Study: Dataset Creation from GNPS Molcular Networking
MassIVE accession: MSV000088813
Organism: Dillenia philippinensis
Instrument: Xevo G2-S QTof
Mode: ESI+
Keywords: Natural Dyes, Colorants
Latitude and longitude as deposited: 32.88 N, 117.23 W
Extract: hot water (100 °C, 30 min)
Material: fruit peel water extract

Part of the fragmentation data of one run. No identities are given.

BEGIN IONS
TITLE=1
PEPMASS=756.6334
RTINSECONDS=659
184.073 100
185.076 2
END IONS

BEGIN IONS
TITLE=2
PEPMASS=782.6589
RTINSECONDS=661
184.073 100
185.076 2
END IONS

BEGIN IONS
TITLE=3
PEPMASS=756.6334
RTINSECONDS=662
184.073 100
185.073 2
END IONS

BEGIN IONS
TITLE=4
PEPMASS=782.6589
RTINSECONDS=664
184.073 100
185.073 2
END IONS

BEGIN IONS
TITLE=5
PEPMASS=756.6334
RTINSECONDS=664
184.073 100
185.079 2
END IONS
